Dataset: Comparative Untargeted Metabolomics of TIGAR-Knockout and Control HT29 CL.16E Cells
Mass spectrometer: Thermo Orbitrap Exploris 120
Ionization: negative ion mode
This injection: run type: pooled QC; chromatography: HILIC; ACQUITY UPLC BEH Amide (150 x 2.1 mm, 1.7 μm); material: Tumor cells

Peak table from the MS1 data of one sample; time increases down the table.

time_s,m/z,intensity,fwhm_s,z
211,87.045,1.2e5,15,-
211,100.040,1.5e5,3,1
211,85.029,1.2e5,3,-
212,118.993,9.3e4,2,-
212,145.062,1.6e5,6,-
212,121.016,1.4e5,2,-
213,88.004,3.4e5,3,-
213,119.035,3.4e5,4,-
213,112.040,7.9e4,3,-
213,71.014,7.9e5,3,-
213,156.030,1.4e5,4,1
214,96.922,1.7e5,7,-
214,137.036,1.3e5,3,-
214,118.051,8.5e4,18,-
214,114.020,9.6e5,2,-
214,100.004,9.6e5,2,-
214,137.987,8.7e5,2,-
214,144.030,7.3e5,6,-
214,113.036,7.2e5,1,1
214,130.015,6.9e5,2,-
214,135.042,5.6e5,16,-
214,126.020,4.6e5,2,-
214,145.014,4.1e5,1,-
214,152.002,3.9e5,2,-
214,83.014,3.5e5,2,-
214,139.985,3.5e5,2,-
214,110.036,3.4e5,2,-
214,79.940,2.9e5,1,-
214,100.040,2.3e5,6,-
214,84.991,2.3e5,9,-
214,155.046,2.1e5,2,-
214,108.032,2.1e5,1,-
214,141.031,1.6e5,2,-
214,153.031,1.5e5,2,-
214,125.036,1.5e5,2,-
214,126.031,1.5e5,15,-
214,149.046,1.3e5,2,-
214,127.051,1.2e5,2,-
214,157.026,1.2e5,2,-
214,124.040,1.2e5,1,-
214,97.041,1.1e5,3,-
214,158.046,1.1e5,3,-
214,139.051,1.0e5,2,-
214,152.047,9.9e4,2,-
214,150.056,8.8e4,2,-
214,124.007,8.8e4,2,-
214,145.039,8.5e4,2,-
214,143.046,8.0e4,4,-
214,132.012,9.9e5,2,-
214,155.010,9.6e5,2,-
214,85.041,9.0e5,2,-
214,136.863,7.8e5,2,-
214,116.035,4.8e5,4,-
214,121.016,4.7e5,2,-
214,88.004,4.3e5,2,-
214,146.082,4.1e5,2,-
214,100.023,3.5e5,2,-
214,109.992,3.2e5,2,-
214,145.051,2.9e5,10,-
214,82.961,2.3e5,2,-
214,122.025,2.3e5,2,1
214,147.030,1.8e5,2,-
214,95.025,1.7e5,8,-
214,138.860,1.3e5,2,-
214,131.071,1.2e5,2,-
214,137.024,1.1e5,6,-
214,140.035,8.5e4,3,-
215,114.936,9.4e5,1,-
215,110.976,8.8e5,2,-
215,78.958,3.6e5,2,-
215,135.895,2.8e5,3,-
215,133.051,2.8e5,2,-
215,117.056,2.5e5,2,-
215,79.957,2.3e5,2,-
215,109.016,2.0e5,4,-
215,147.066,1.8e5,2,-
215,127.015,1.1e5,5,-
215,136.015,8.0e4,3,-
215,136.892,8.7e5,3,-
215,87.045,4.2e5,2,-
215,112.999,3.6e5,13,-
215,96.970,7.4e5,17,1
215,121.029,6.7e5,1,-
215,95.980,5.8e5,1,-
215,122.976,4.2e5,3,-
215,96.960,1.8e5,3,-
215,139.015,1.7e5,3,-
215,99.045,1.6e5,3,-
215,90.010,1.2e5,5,-
215,112.052,8.4e5,3,-
215,85.029,5.1e5,3,-
215,150.980,2.0e5,2,-
215,116.928,2.0e5,1,-
215,159.066,1.3e5,4,-
215,138.941,1.1e5,2,-
215,151.051,9.9e4,5,-
215,124.052,9.9e4,2,-
216,142.051,7.1e5,6,-
216,96.978,2.9e5,2,-
216,114.056,2.8e5,4,-
216,131.035,6.5e5,2,1
216,96.020,3.8e5,24,-
216,119.024,1.5e5,7,-
216,114.902,9.8e4,7,-
216,83.050,8.3e4,24,-
216,82.030,4.8e5,9,-
216,80.002,2.8e5,6,-
217,112.052,9.5e5,3,-
217,134.895,7.7e5,2,-
217,95.980,5.9e5,2,-
217,116.929,4.7e5,2,-
217,101.036,9.7e5,2,1
217,109.942,2.8e5,5,-
217,85.004,2.7e5,31,-
217,99.020,1.2e5,2,-
217,130.051,3.7e5,12,-
217,142.015,9.2e4,2,-
218,85.029,5.4e5,2,-
218,116.929,5.2e5,4,-
218,151.013,2.1e5,2,-
218,127.897,2.0e5,5,-
218,95.980,6.4e5,4,-
218,144.067,6.1e5,2,1
218,71.014,4.1e5,2,-
218,77.970,3.2e5,4,-
218,102.056,1.8e5,5,-
218,121.033,1.4e5,75,-
218,126.056,1.4e5,13,-
218,128.010,2.2e5,2,-
219,96.978,3.9e5,4,-
219,130.087,9.9e4,3,-
219,72.045,6.7e5,2,-
219,149.045,1.4e5,2,-
219,85.029,5.4e5,1,-
219,70.030,2.1e5,2,-
219,147.043,1.4e5,2,-
219,143.071,1.4e5,26,-
219,86.000,1.2e5,29,-
219,119.024,1.2e5,5,-
220,116.934,6.1e5,10,-
220,77.970,3.3e5,8,-
220,127.897,2.6e5,5,-
220,90.010,1.0e5,3,-
220,130.931,5.9e5,8,-
220,133.014,2.9e5,8,1
220,132.929,2.5e5,8,-
220,111.031,1.3e5,4,-
220,132.868,8.5e5,2,-
220,85.029,5.2e5,4,-
220,100.934,4.6e5,2,-
220,112.015,3.7e5,6,-
220,86.025,3.4e5,3,-
220,100.004,2.7e5,3,-
220,136.863,2.7e5,4,-
220,136.943,1.8e5,9,-
220,97.030,8.6e4,15,-
221,71.014,5.3e5,16,-
221,152.996,8.8e5,2,-
221,145.014,5.9e5,4,-
221,138.941,8.7e4,5,-
221,109.041,8.5e4,14,-
221,99.009,6.0e5,4,-
221,141.031,3.7e5,2,-
221,95.976,3.2e5,3,-
221,72.009,2.6e5,7,-
221,109.016,2.2e5,7,-
221,116.051,1.2e5,8,-
221,125.016,7.9e4,5,-
222,96.978,3.5e5,2,-
222,122.976,3.1e5,18,-
222,139.938,3.0e5,18,-
222,109.942,3.0e5,17,-
222,155.046,8.9e4,6,-
222,73.996,7.8e4,10,-
222,84.045,5.6e5,2,-
222,90.010,1.5e5,72,-
222,83.025,1.1e5,14,-
222,150.017,8.7e5,2,-
222,110.940,1.5e5,8,-
222,111.009,1.0e5,9,-
222,127.040,8.9e4,19,-
222,123.056,8.7e4,11,-
223,103.999,2.9e5,8,-
223,148.007,2.0e5,2,-
223,102.020,6.4e5,2,-
223,95.980,6.1e5,4,-
223,141.019,2.2e5,22,-
223,70.030,1.7e5,2,-
223,106.028,1.1e5,13,-
223,97.041,8.4e4,9,-
223,80.002,3.3e5,26,-
223,107.017,1.7e5,25,-
223,92.025,1.6e5,3,-
223,114.902,8.1e4,4,-
224,91.022,2.9e5,21,-
224,114.056,2.8e5,29,-
224,96.978,3.8e5,3,-
224,95.025,1.7e5,15,-
224,136.892,9.1e5,6,-
224,96.960,4.2e5,2,-
224,86.025,3.4e5,4,-
224,88.040,3.4e5,14,-
224,135.895,3.2e5,6,-
224,131.035,1.8e5,2,-
224,132.900,1.6e5,4,-
224,137.987,1.2e5,3,-
224,137.892,1.1e5,6,-
225,93.009,3.6e5,13,-
225,79.957,2.2e5,2,-
225,129.019,1.8e5,15,-
225,114.936,4.4e5,3,-
225,112.006,8.0e5,2,-
226,112.052,9.8e5,4,-
226,89.043,5.2e5,2,-
226,109.016,1.2e5,2,-
226,84.991,1.1e5,4,-
226,159.030,7.9e4,19,-
227,152.996,5.8e5,2,1
227,97.004,1.3e5,1,-
227,87.009,8.1e5,2,-
227,157.037,6.0e5,3,-
227,136.965,2.6e5,2,-
227,120.017,2.3e5,2,-
227,102.020,9.8e4,8,-
228,89.043,5.1e5,2,-
228,97.004,2.6e5,2,-
228,114.031,2.6e5,3,-
228,88.004,1.4e5,2,-
228,140.010,1.0e5,3,-
228,112.015,2.1e5,7,-
228,109.016,1.3e5,2,-
228,116.035,3.2e5,3,-
229,134.047,8.4e5,7,-
229,85.029,4.7e5,9,-
229,116.929,4.3e5,3,-
229,136.007,3.9e5,2,-
229,120.017,2.7e5,2,-
229,124.007,1.9e5,3,-
229,143.035,1.8e5,3,1
229,74.991,1.3e5,2,-
229,97.029,8.1e4,1,-
229,95.980,6.9e5,6,-
229,89.043,5.6e5,8,-
229,87.045,3.7e5,6,-
229,79.957,3.6e5,2,-
229,99.045,1.6e5,3,-
229,111.031,1.1e5,20,-
229,96.978,3.8e5,6,-
229,78.967,2.2e5,20,-
229,84.991,1.2e5,2,-
229,127.076,1.0e5,3,-
229,72.045,8.9e4,1,-
230,98.025,7.9e5,2,1
230,86.025,2.2e5,4,-
230,116.035,8.3e5,2,1
230,144.967,3.6e5,35,1
230,93.009,2.5e5,8,-
230,99.009,2.4e5,9,-
230,72.045,1.2e5,1,-
230,113.024,1.1e5,5,-
230,123.902,5.5e5,2,1
230,95.952,1.2e5,7,-
231,112.052,9.7e5,4,-
231,153.008,8.5e5,4,2
231,94.982,2.1e5,6,-
231,112.955,8.1e4,6,-
231,96.985,1.3e5,17,-
231,128.997,7.9e4,14,-
231,120.017,2.5e5,3,-
231,74.991,1.6e5,14,-
231,84.045,1.6e5,2,-
232,115.004,2.7e5,2,-
232,109.016,1.3e5,3,-
232,94.984,1.1e5,5,-
232,93.021,9.7e5,7,-
232,96.978,4.1e5,2,-
233,96.985,1.2e5,5,-
233,119.023,8.2e4,3,-
233,95.980,7.0e5,4,-
233,86.025,2.0e5,7,-
233,115.004,3.8e5,2,1
233,114.020,2.9e5,2,-
233,115.040,2.3e5,1,1
233,97.029,8.9e4,8,-
234,158.009,4.0e5,5,1
234,139.051,2.3e5,2,1
234,114.936,4.6e5,18,-
234,134.895,4.4e5,2,-
234,127.026,2.1e5,3,-
234,116.035,5.2e5,3,1
235,112.052,9.3e5,2,-
235,110.025,6.1e5,9,1
235,75.009,3.2e5,4,-
235,72.993,7.7e5,3,-
235,116.929,5.5e5,8,-
235,80.965,3.9e5,3,-
235,84.045,3.5e5,6,-
235,77.970,3.4e5,10,-
235,157.051,3.3e5,25,-
235,112.015,1.9e5,5,1
235,109.016,1.3e5,4,-
235,127.897,1.1e5,45,-
236,152.516,1.0e5,3,-
236,88.040,3.2e5,3,-
236,116.035,2.4e5,3,-
237,112.052,9.1e5,3,-
237,96.978,4.1e5,3,-
237,95.980,7.7e5,4,-
237,88.040,4.0e5,4,-
237,130.051,1.5e5,4,-
237,137.941,9.4e5,2,-
237,73.030,3.8e5,2,1
238,89.043,5.6e5,3,-
238,73.029,4.0e5,20,1
238,74.025,3.7e5,3,-
238,74.991,1.7e5,4,-
238,96.978,4.2e5,2,-
238,115.040,1.4e5,30,-
238,100.004,1.1e5,9,-
238,116.929,5.4e5,3,-
238,75.009,2.8e5,1,-
238,78.959,1.6e5,4,-
238,109.016,1.2e5,2,-
238,80.965,3.7e5,2,-
239,149.046,1.8e5,1,-
239,115.010,1.3e5,11,-
239,81.046,1.3e5,4,-
239,157.062,1.1e5,5,-
239,154.016,3.0e5,8,-
239,112.006,2.7e5,4,-
240,120.017,2.9e5,16,-
240,75.009,2.7e5,3,-
240,113.024,1.4e5,11,-
240,83.014,9.2e4,3,-
240,149.046,8.8e5,2,1
240,78.959,1.6e5,4,-
240,89.043,6.1e5,7,-
240,85.029,3.9e5,2,-
240,77.970,3.6e5,9,-
241,95.980,7.3e5,1,-
241,126.011,1.7e5,1,-
241,94.977,1.3e5,8,-
241,94.977,1.0e5,4,-
241,112.052,9.3e5,7,-
241,96.978,4.3e5,3,-
241,87.045,4.0e5,5,-
241,110.025,3.4e5,4,-
241,131.035,5.1e5,2,-
242,123.902,6.6e5,6,-
242,95.980,7.1e5,2,-
242,123.019,9.4e4,8,-
242,109.016,1.9e5,5,-
242,112.999,1.8e5,52,-
242,84.991,1.6e5,7,-
242,92.025,1.3e5,32,-
243,80.965,4.4e5,5,-
243,93.009,3.0e5,7,-
243,81.953,2.1e5,5,-
243,112.006,2.0e5,2,-
244,106.981,2.6e5,5,-
244,117.021,2.1e5,4,-
244,104.013,1.2e5,27,-
244,134.895,7.6e5,6,-
244,96.020,4.1e5,11,-
244,121.016,2.7e5,14,-
244,137.027,8.8e4,3,-
244,112.015,2.4e5,8,-
245,119.976,3.9e5,4,-
245,119.024,1.5e5,7,-
245,71.014,2.1e5,3,-
245,119.976,4.3e5,1,-
245,122.976,2.3e5,14,-
245,118.016,2.2e5,31,-
245,107.017,1.9e5,8,-
246,125.004,7.8e5,3,-
246,117.021,1.8e5,3,-
246,79.018,1.3e5,10,-
246,82.028,1.1e5,9,-
246,107.024,8.6e4,7,-
246,126.012,4.4e5,2,-
246,85.029,3.6e5,1,-
246,101.061,3.5e5,2,-
246,125.013,1.9e5,3,-
246,95.980,7.5e5,4,-
246,119.976,3.8e5,2,-
246,77.970,3.2e5,1,-
246,126.020,1.4e5,9,-
246,129.019,1.4e5,2,-
247,85.029,4.3e5,4,-
247,87.045,2.9e5,4,-
247,75.009,2.6e5,7,-
247,151.061,1.0e5,3,-
247,95.980,8.0e5,2,-
248,116.929,5.1e5,7,-
248,96.978,4.4e5,4,-
248,119.976,3.8e5,6,-
248,78.959,1.5e5,2,-
248,137.941,7.4e5,3,-
248,89.043,5.7e5,2,-
248,72.993,4.4e5,4,1
